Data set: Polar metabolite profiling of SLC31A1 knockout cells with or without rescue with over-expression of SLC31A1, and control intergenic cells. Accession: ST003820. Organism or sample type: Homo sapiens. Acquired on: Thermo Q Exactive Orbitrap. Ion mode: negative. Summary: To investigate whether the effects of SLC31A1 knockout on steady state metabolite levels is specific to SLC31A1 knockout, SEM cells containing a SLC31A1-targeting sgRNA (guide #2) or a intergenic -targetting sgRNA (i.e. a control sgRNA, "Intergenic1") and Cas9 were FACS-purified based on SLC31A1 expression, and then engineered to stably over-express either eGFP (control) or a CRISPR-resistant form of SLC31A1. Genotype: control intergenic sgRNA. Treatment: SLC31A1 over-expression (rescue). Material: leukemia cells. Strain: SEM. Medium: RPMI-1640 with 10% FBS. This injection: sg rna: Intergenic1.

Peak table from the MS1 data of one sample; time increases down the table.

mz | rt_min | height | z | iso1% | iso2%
168.984 | 12.91 | 3.7e5 | - | - | -
138.986 | 12.91 | 2.8e5 | - | - | -
337.042 | 12.94 | 1.2e6 | - | - | -
512.956 | 12.99 | 1.2e6 | 1 | 17 | -
295.031 | 12.99 | 1.0e6 | 1 | 12 | -
96.977 | 12.99 | 9.3e5 | - | - | -
189.004 | 13.04 | 1.6e6 | 1 | 8 | -
172.918 | 13.07 | 4.2e5 | - | - | -
271.473 | 13.10 | 1.0e6 | 2 | 25 | -
265.020 | 13.10 | 7.6e5 | 1 | 9 | -
579.028 | 13.10 | 4.8e5 | 1 | 21 | -
565.933 | 13.13 | 3.7e5 | 1 | 30 | -
100.934 | 13.13 | 3.5e5 | - | - | -
256.955 | 13.15 | 5.0e5 | - | - | -
138.965 | 13.15 | 3.2e5 | - | - | -
442.018 | 13.15 | 3.0e5 | - | - | -
116.987 | 13.15 | 2.6e5 | - | - | -
247.010 | 13.18 | 2.0e6 | 1 | 9 | 3
72.993 | 13.18 | 2.9e5 | - | - | -
313.998 | 13.29 | 5.4e5 | 1 | 16 | -
257.982 | 13.34 | 8.6e5 | 1 | 14 | 7
240.054 | 13.34 | 3.1e5 | - | - | -
367.033 | 13.34 | 3.0e5 | 1 | 4 | -
416.947 | 13.34 | 2.6e5 | - | - | -
163.025 | 13.37 | 4.7e5 | - | - | -
294.993 | 13.37 | 2.6e5 | - | - | -
225.999 | 13.40 | 3.3e5 | - | - | -
231.015 | 13.42 | 7.5e5 | 1 | 12 | -
159.030 | 13.43 | 6.6e5 | - | - | -
105.019 | 13.45 | 2.0e6 | - | - | -
261.025 | 13.45 | 3.7e5 | - | - | -
204.999 | 13.48 | 5.9e5 | - | - | -
232.925 | 13.48 | 5.6e5 | - | - | -
213.004 | 13.48 | 3.5e5 | - | - | -
247.009 | 13.53 | 8.6e5 | - | - | -
138.020 | 13.53 | 1.6e6 | - | - | -
313.004 | 13.53 | 5.2e5 | - | - | -
105.019 | 13.56 | 2.0e6 | - | - | -
135.030 | 13.56 | 1.9e6 | - | - | -
282.993 | 13.56 | 1.1e6 | - | - | -
96.977 | 13.56 | 9.6e5 | - | - | -
153.112 | 13.56 | 4.4e5 | - | - | -
130.015 | 13.59 | 5.3e5 | - | - | -
145.098 | 13.59 | 4.0e5 | - | - | -
360.971 | 13.59 | 3.7e5 | - | - | -
161.009 | 13.59 | 3.6e5 | - | - | -
304.031 | 13.59 | 3.2e5 | - | - | -
163.113 | 13.59 | 2.9e5 | - | - | -
281.997 | 13.59 | 2.8e5 | - | - | -
201.999 | 13.62 | 6.6e5 | - | - | -
173.009 | 13.64 | 4.2e5 | - | - | -
373.042 | 13.64 | 3.0e5 | - | - | -
110.025 | 13.67 | 6.5e5 | - | - | -
277.020 | 13.67 | 5.9e5 | 1 | 11 | -
187.966 | 13.67 | 4.8e5 | - | - | -
215.997 | 13.67 | 3.7e5 | - | - | -
342.044 | 13.70 | 2.0e6 | - | - | -
96.977 | 13.70 | 1.0e6 | - | - | -
245.039 | 13.70 | 6.1e5 | - | - | -
289.020 | 13.70 | 4.8e5 | 1 | 15 | -
258.921 | 13.70 | 4.7e5 | - | - | -
367.033 | 13.72 | 2.6e5 | 1 | 19 | -
364.026 | 13.72 | 6.7e5 | 1 | 13 | 12
192.023 | 13.72 | 2.6e5 | - | - | -
663.116 | 13.74 | 4.0e5 | 1 | 34 | 7
105.019 | 13.75 | 1.9e6 | 1 | 5 | -
502.014 | 13.75 | 1.8e6 | 1 | 19 | 7
424.037 | 13.75 | 1.7e6 | 1 | 19 | 3
216.051 | 13.75 | 1.0e6 | - | - | -
287.005 | 13.75 | 6.1e5 | 1 | 11 | -
284.041 | 13.75 | 5.6e5 | 1 | 14 | -
423.040 | 13.75 | 5.3e5 | - | - | -
501.018 | 13.75 | 4.5e5 | - | - | -
328.048 | 13.75 | 3.8e5 | 1 | 14 | -
417.994 | 13.75 | 3.2e5 | 1 | 15 | -
172.062 | 13.75 | 2.7e5 | - | - | -
196.061 | 13.75 | 2.7e5 | - | - | -
343.048 | 13.75 | 2.6e5 | - | - | -
685.098 | 13.75 | 2.6e5 | 1 | 24 | -
159.527 | 13.78 | 4.6e5 | - | - | -
320.078 | 13.78 | 4.2e5 | - | - | -
105.019 | 13.83 | 1.7e6 | - | - | -
139.975 | 13.86 | 3.3e5 | - | - | -
259.010 | 13.91 | 7.6e5 | - | - | -
165.019 | 13.91 | 3.0e5 | - | - | -
127.004 | 13.91 | 3.0e5 | - | - | -
138.020 | 14.02 | 1.7e6 | - | - | -
95.980 | 14.02 | 1.5e6 | - | - | -
156.078 | 14.10 | 2.8e5 | - | - | -
131.083 | 14.13 | 2.4e6 | 1 | 5 | -
178.060 | 14.13 | 3.6e5 | - | - | -
208.935 | 14.13 | 2.7e5 | - | - | -
183.113 | 14.16 | 2.6e6 | - | - | -
195.086 | 14.16 | 8.3e5 | - | - | -
232.925 | 14.16 | 7.5e5 | - | - | -
369.198 | 14.16 | 7.4e5 | - | - | -
235.954 | 14.16 | 6.3e5 | - | - | -
313.931 | 14.16 | 6.3e5 | - | - | -
288.950 | 14.16 | 5.9e5 | - | - | -
237.124 | 14.16 | 5.3e5 | - | - | -
210.972 | 14.16 | 4.0e5 | - | - | -
138.093 | 14.16 | 3.4e5 | - | - | -
174.955 | 14.16 | 2.6e5 | - | - | -
235.079 | 14.16 | 2.6e5 | - | - | -
154.947 | 14.18 | 1.2e6 | - | - | -
173.957 | 14.18 | 4.0e5 | - | - | -
138.988 | 14.18 | 2.8e5 | - | - | -
294.179 | 14.18 | 2.6e5 | - | - | -
112.004 | 14.24 | 4.1e5 | - | - | -
292.892 | 14.26 | 2.6e5 | - | - | -
76.970 | 14.29 | 2.4e6 | - | - | -
105.019 | 14.29 | 1.5e6 | - | - | -
96.977 | 14.29 | 9.3e5 | - | - | -
117.929 | 14.34 | 5.4e5 | - | - | -
259.009 | 14.37 | 3.1e5 | - | - | -
347.026 | 14.48 | 1.5e6 | 1 | 17 | 4
105.019 | 14.48 | 1.5e6 | - | - | -
94.993 | 14.48 | 2.7e5 | - | - | -
96.977 | 14.53 | 9.4e5 | - | - | -
138.020 | 14.56 | 1.6e6 | - | - | -
95.980 | 14.56 | 1.4e6 | - | - | -
112.937 | 14.56 | 4.3e5 | - | - | -
213.999 | 14.62 | 3.6e5 | - | - | -
135.030 | 14.67 | 1.5e6 | - | - | -
166.054 | 14.67 | 3.7e5 | - | - | -
442.933 | 14.70 | 4.5e5 | 1 | 17 | 16
196.903 | 14.72 | 1.4e6 | - | - | -
94.993 | 14.72 | 3.1e5 | - | - | -
192.911 | 14.81 | 1.7e6 | - | - | -
96.977 | 14.81 | 9.5e5 | - | - | -
352.858 | 14.81 | 4.4e5 | - | - | -
149.009 | 14.86 | 8.1e5 | - | - | -
112.937 | 14.89 | 5.2e5 | - | - | -
216.854 | 14.91 | 2.7e5 | - | - | -
138.020 | 14.94 | 1.5e6 | - | - | -
95.980 | 14.94 | 1.4e6 | - | - | -
138.988 | 14.94 | 2.7e5 | - | - | -
494.891 | 14.97 | 5.0e5 | 1 | 29 | 14
80.965 | 15.00 | 1.2e6 | - | - | -
291.008 | 15.00 | 2.9e5 | 1 | 10 | -
94.993 | 15.05 | 2.7e5 | - | - | -
96.977 | 15.08 | 9.6e5 | - | - | -
270.889 | 15.08 | 9.1e5 | - | - | -
105.019 | 15.11 | 1.6e6 | - | - | -
350.861 | 15.13 | 2.8e6 | 1 | 27 | -
274.881 | 15.13 | 1.6e6 | - | - | -
381.988 | 15.27 | 1.3e6 | - | - | -
428.838 | 15.32 | 4.3e5 | 1 | 34 | -
94.993 | 15.35 | 3.1e5 | - | - | -
238.892 | 15.49 | 1.2e6 | - | - | -
105.019 | 15.51 | 1.4e6 | 1 | 5 | -
106.996 | 15.51 | 3.0e5 | - | - | -
406.903 | 15.57 | 3.6e5 | - | - | -
94.993 | 15.57 | 3.2e5 | - | - | -
138.020 | 15.62 | 1.5e6 | - | - | -
510.886 | 15.64 | 4.7e5 | 1 | 25 | -
76.970 | 15.70 | 2.4e6 | - | - | -
105.019 | 15.70 | 1.3e6 | - | - | -
322.980 | 15.73 | 3.1e5 | - | - | -
411.998 | 15.75 | 3.0e5 | 1 | 21 | -
94.993 | 15.79 | 3.5e5 | - | - | -
278.999 | 15.87 | 4.7e5 | 1 | 10 | -
105.019 | 15.95 | 1.3e6 | - | - | -
444.948 | 15.95 | 9.6e5 | - | - | -
245.971 | 16.00 | 2.7e5 | - | - | -
138.988 | 16.03 | 2.8e5 | - | - | -
138.020 | 16.06 | 1.6e6 | - | - | -
80.965 | 16.09 | 8.9e5 | - | - | -
135.945 | 16.14 | 4.1e5 | - | - | -
351.003 | 16.14 | 4.0e5 | - | - | -
94.993 | 16.14 | 3.9e5 | - | - | -
76.970 | 16.17 | 2.4e6 | - | - | -
96.977 | 16.17 | 1.0e6 | - | - | -
214.983 | 16.17 | 7.9e5 | 1 | 10 | -
198.004 | 16.17 | 7.1e5 | - | - | -
328.925 | 16.22 | 2.7e5 | - | - | -
138.020 | 16.25 | 1.4e6 | - | - | -
94.993 | 16.33 | 3.5e5 | - | - | -
105.019 | 16.36 | 1.3e6 | - | - | -
396.970 | 16.50 | 2.9e5 | - | - | -
105.019 | 16.52 | 1.1e6 | 1 | 5 | -
94.993 | 16.58 | 4.0e5 | - | - | -
95.980 | 16.63 | 1.4e6 | - | - | -
138.020 | 16.63 | 1.4e6 | - | - | -
105.019 | 16.71 | 1.1e6 | - | - | -
94.993 | 16.74 | 3.9e5 | - | - | -
96.977 | 16.77 | 9.9e5 | - | - | -
235.954 | 16.93 | 3.3e5 | - | - | -
138.020 | 16.99 | 1.4e6 | - | - | -
135.030 | 16.99 | 1.0e6 | - | - | -
96.977 | 16.99 | 9.1e5 | - | - | -
261.966 | 16.99 | 3.0e5 | 1 | 9 | -
105.019 | 17.12 | 1.2e6 | - | - | -
313.931 | 17.12 | 4.4e5 | - | - | -
100.986 | 17.23 | 9.2e5 | - | - | -
275.013 | 17.29 | 3.3e6 | 1 | 12 | 4
426.937 | 17.29 | 3.2e6 | 1 | 16 | 14
362.993 | 17.29 | 2.9e6 | 1 | 16 | -
105.019 | 17.29 | 1.1e6 | 1 | 4 | -
257.982 | 17.29 | 6.7e5 | 1 | 11 | 8
458.910 | 17.29 | 5.9e5 | 1 | 23 | 19
94.993 | 17.29 | 4.0e5 | - | - | -
172.970 | 17.29 | 2.9e5 | - | - | -
88.988 | 17.29 | 2.7e5 | - | - | -
95.980 | 17.40 | 1.2e6 | - | - | -
105.019 | 17.40 | 1.0e6 | - | - | -
146.966 | 17.45 | 2.0e6 | - | - | -
96.988 | 17.53 | 7.5e5 | - | - | -
101.981 | 17.56 | 5.7e5 | - | - | -
244.906 | 17.59 | 3.2e5 | - | - | -
266.929 | 17.59 | 2.8e5 | - | - | -
162.952 | 17.59 | 2.7e5 | - | - | -
114.056 | 17.61 | 2.8e5 | - | - | -
124.001 | 17.64 | 7.2e5 | - | - | -
310.878 | 17.64 | 2.8e5 | - | - | -
228.917 | 17.64 | 2.6e5 | - | - | -
82.975 | 17.67 | 3.9e5 | - | - | -
182.923 | 17.67 | 3.5e5 | - | - | -
574.820 | 17.67 | 3.0e5 | - | - | -
306.922 | 17.67 | 2.8e5 | - | - | -
280.948 | 17.69 | 3.1e5 | 2 | 36 | -
162.952 | 17.69 | 1.3e6 | - | - | -
162.966 | 17.69 | 7.7e5 | - | - | -
228.947 | 17.69 | 6.4e5 | - | - | -
228.943 | 17.69 | 6.0e5 | - | - | -
242.945 | 17.69 | 4.9e5 | - | - | -
895.366 | 17.69 | 3.7e5 | - | - | -
478.858 | 17.69 | 3.7e5 | - | - | -
325.956 | 17.69 | 3.0e5 | - | - | -
228.922 | 17.72 | 1.0e6 | - | - | -
246.898 | 17.72 | 8.5e5 | - | - | -
392.855 | 17.72 | 7.6e5 | - | - | -
262.919 | 17.72 | 4.8e5 | - | - | -
220.919 | 17.72 | 4.4e5 | - | - | -
384.876 | 17.72 | 4.2e5 | - | - | -
207.953 | 17.72 | 3.1e5 | - | - | -
367.858 | 17.72 | 2.8e5 | - | - | -
248.895 | 17.72 | 2.7e5 | - | - | -
188.956 | 17.75 | 1.2e6 | - | - | -
162.953 | 17.75 | 1.2e6 | - | - | -
180.926 | 17.75 | 9.6e5 | - | - | -
352.862 | 17.75 | 9.1e5 | - | - | -
237.932 | 17.75 | 5.6e5 | - | - | -
183.984 | 17.75 | 4.3e5 | - | - | -
394.852 | 17.75 | 3.7e5 | - | - | -
646.787 | 17.75 | 3.0e5 | - | - | -
540.821 | 17.75 | 3.0e5 | - | - | -
314.919 | 17.76 | 4.6e5 | - | - | -
401.370 | 17.77 | 3.3e6 | - | - | -
228.920 | 17.77 | 1.2e6 | - | - | -
686.778 | 17.77 | 1.2e6 | - | - | -
400.846 | 17.77 | 1.1e6 | - | - | -
560.316 | 17.77 | 9.9e5 | 2 | 67 | -
548.830 | 17.77 | 9.5e5 | - | - | -
334.880 | 17.77 | 9.1e5 | - | - | -
260.952 | 17.77 | 7.0e5 | - | - | -
626.811 | 17.77 | 6.4e5 | - | - | -
878.708 | 17.77 | 6.1e5 | - | - | -
294.886 | 17.77 | 5.4e5 | - | - | -
547.327 | 17.77 | 4.7e5 | - | - | -
297.914 | 17.77 | 4.7e5 | - | - | -
434.856 | 17.77 | 4.1e5 | - | - | -
288.888 | 17.77 | 3.7e5 | - | - | -
449.861 | 17.77 | 3.5e5 | - | - | -
489.854 | 17.77 | 3.2e5 | - | - | -
667.284 | 17.77 | 3.1e5 | - | - | -
150.962 | 17.77 | 3.0e5 | - | - | -
315.402 | 17.77 | 2.9e5 | - | - | -
838.390 | 17.77 | 2.7e5 | - | - | -
296.919 | 17.79 | 1.3e6 | - | - | -
897.704 | 17.80 | 3.1e6 | - | - | -
970.682 | 17.80 | 2.5e6 | - | - | -
272.922 | 17.80 | 2.4e6 | - | - | -
368.884 | 17.80 | 2.2e6 | - | - | -
484.851 | 17.80 | 1.6e6 | - | - | -
719.263 | 17.80 | 1.5e6 | 2 | 94 | -
277.925 | 17.80 | 1.3e6 | - | - | -
983.671 | 17.80 | 1.3e6 | - | - | -
838.056 | 17.80 | 1.1e6 | - | - | -
438.929 | 17.80 | 1.1e6 | - | - | -
228.944 | 17.80 | 1.1e6 | - | - | -
400.896 | 17.80 | 8.3e5 | - | - | -
754.082 | 17.80 | 8.2e5 | - | - | -
811.736 | 17.80 | 6.2e5 | - | - | -
917.699 | 17.80 | 6.1e5 | - | - | -
270.942 | 17.80 | 6.0e5 | - | - | -
865.721 | 17.80 | 5.5e5 | - | - | -
389.878 | 17.80 | 5.0e5 | - | - | -
951.187 | 17.80 | 4.9e5 | - | - | -
271.938 | 17.80 | 3.6e5 | - | - | -
70.313 | 17.80 | 3.4e5 | - | - | -
205.966 | 17.80 | 3.4e5 | - | - | -
417.862 | 17.80 | 3.3e5 | - | - | -
363.886 | 17.80 | 3.1e5 | - | - | -
103.412 | 17.80 | 2.9e5 | - | - | -
70.312 | 17.80 | 2.7e5 | - | - | -
76.199 | 17.80 | 2.7e5 | - | - | -
73.977 | 17.80 | 2.6e5 | - | - | -
82.086 | 17.80 | 2.6e5 | - | - | -
82.087 | 17.80 | 2.6e5 | - | - | -
145.984 | 17.82 | 3.3e6 | - | - | -
692.783 | 17.82 | 3.0e6 | 1 | 8 | -
246.942 | 17.82 | 3.0e6 | - | - | -
144.975 | 17.82 | 3.0e6 | - | - | -
908.707 | 17.82 | 2.7e6 | - | - | -
314.900 | 17.82 | 2.7e6 | - | - | -
579.811 | 17.82 | 1.5e6 | 1 | 21 | -
156.955 | 17.82 | 1.4e6 | - | - | -
256.927 | 17.82 | 1.2e6 | - | - | -
286.891 | 17.82 | 1.1e6 | - | - | -
354.892 | 17.82 | 1.0e6 | - | - | -
416.947 | 17.82 | 1.0e6 | - | - | -
402.884 | 17.82 | 1.0e6 | - | - | -
860.047 | 17.82 | 9.6e5 | - | - | -
586.818 | 17.82 | 9.3e5 | - | - | -
789.404 | 17.82 | 8.9e5 | - | - | -
732.092 | 17.82 | 8.6e5 | - | - | -
254.928 | 17.82 | 8.1e5 | - | - | -
767.413 | 17.82 | 7.4e5 | - | - | -
91.639 | 17.82 | 6.9e5 | - | - | -
898.205 | 17.82 | 6.5e5 | - | - | -
376.907 | 17.82 | 5.9e5 | - | - | -
416.900 | 17.82 | 5.3e5 | - | - | -
268.913 | 17.82 | 5.2e5 | - | - | -
79.865 | 17.82 | 5.1e5 | - | - | -
931.190 | 17.82 | 4.9e5 | - | - | -
759.757 | 17.82 | 4.9e5 | - | - | -
268.939 | 17.82 | 4.4e5 | - | - | -
378.903 | 17.82 | 4.4e5 | - | - | -
498.820 | 17.82 | 3.5e5 | - | - | -
103.413 | 17.82 | 3.5e5 | - | - | -
653.291 | 17.82 | 3.4e5 | - | - | -
73.978 | 17.82 | 3.3e5 | - | - | -
331.894 | 17.82 | 3.3e5 | - | - | -
351.890 | 17.82 | 3.0e5 | - | - | -
414.882 | 17.82 | 2.6e5 | - | - | -
547.829 | 17.84 | 1.8e6 | - | - | -
633.295 | 17.84 | 1.5e6 | 2 | 65 | -
613.299 | 17.84 | 1.3e6 | - | - | -
372.957 | 17.84 | 6.2e5 | - | - | -
368.384 | 17.85 | 3.2e6 | 1 | 5 | -
348.388 | 17.85 | 3.1e6 | 2 | 51 | -
877.708 | 17.85 | 3.1e6 | - | - | -
453.851 | 17.85 | 3.0e6 | - | - | -
526.829 | 17.85 | 2.4e6 | - | - | -
950.686 | 17.85 | 2.3e6 | - | - | -
666.281 | 17.85 | 1.6e6 | - | - | -
802.739 | 17.85 | 1.5e6 | - | - | -
134.973 | 17.85 | 1.4e6 | - | - | -
270.929 | 17.85 | 1.3e6 | - | - | -
739.259 | 17.85 | 1.3e6 | 2 | 68 | -
845.224 | 17.85 | 1.2e6 | - | - | -
825.228 | 17.85 | 1.2e6 | - | - | -
335.398 | 17.85 | 1.0e6 | - | - | -
343.896 | 17.85 | 1.0e6 | - | - | -
895.368 | 17.85 | 9.9e5 | - | - | -
204.970 | 17.85 | 9.1e5 | - | - | -
468.856 | 17.85 | 9.1e5 | - | - | -
705.771 | 17.85 | 8.1e5 | - | - | -
123.971 | 17.85 | 8.0e5 | - | - | -
310.935 | 17.85 | 7.7e5 | - | - | -
654.790 | 17.85 | 7.0e5 | - | - | -
91.638 | 17.85 | 4.9e5 | - | - | -
440.893 | 17.85 | 3.8e5 | - | - | -
162.969 | 17.85 | 3.7e5 | - | - | -
79.864 | 17.85 | 2.9e5 | - | - | -
76.200 | 17.85 | 2.8e5 | - | - | -
612.849 | 17.85 | 2.8e5 | - | - | -
354.859 | 17.85 | 2.8e5 | - | - | -
686.278 | 17.87 | 1.6e6 | - | - | -
362.891 | 17.87 | 1.1e6 | - | - | -
442.865 | 17.88 | 1.6e6 | - | - | -
387.879 | 17.88 | 1.5e6 | - | - | -
772.246 | 17.88 | 1.4e6 | - | - | -
334.875 | 17.88 | 9.6e5 | - | - | -
400.841 | 17.88 | 9.5e5 | - | - | -
873.378 | 17.88 | 8.1e5 | - | - | -
792.242 | 17.88 | 7.9e5 | - | - | -
878.209 | 17.88 | 7.1e5 | - | - | -
944.019 | 17.88 | 6.6e5 | - | - | -
268.909 | 17.88 | 6.3e5 | - | - | -
360.893 | 17.88 | 5.7e5 | - | - | -
227.966 | 17.88 | 5.6e5 | - | - | -
520.846 | 17.88 | 5.3e5 | - | - | -
259.984 | 17.88 | 4.9e5 | - | - | -
720.766 | 17.88 | 4.4e5 | - | - | -
343.967 | 17.88 | 4.2e5 | - | - | -
100.987 | 17.88 | 3.9e5 | - | - | -
230.947 | 17.88 | 3.8e5 | - | - | -
187.960 | 17.88 | 3.6e5 | - | - | -
165.973 | 17.88 | 3.6e5 | - | - | -
403.878 | 17.88 | 3.4e5 | - | - | -
311.930 | 17.88 | 3.3e5 | - | - | -
162.905 | 17.88 | 2.9e5 | - | - | -
87.974 | 17.88 | 2.7e5 | - | - | -
294.921 | 17.90 | 1.5e6 | - | - | -
190.955 | 17.90 | 1.5e6 | - | - | -
162.953 | 17.90 | 1.2e6 | - | - | -
296.908 | 17.90 | 1.1e6 | - | - | -
124.001 | 17.90 | 1.1e6 | - | - | -
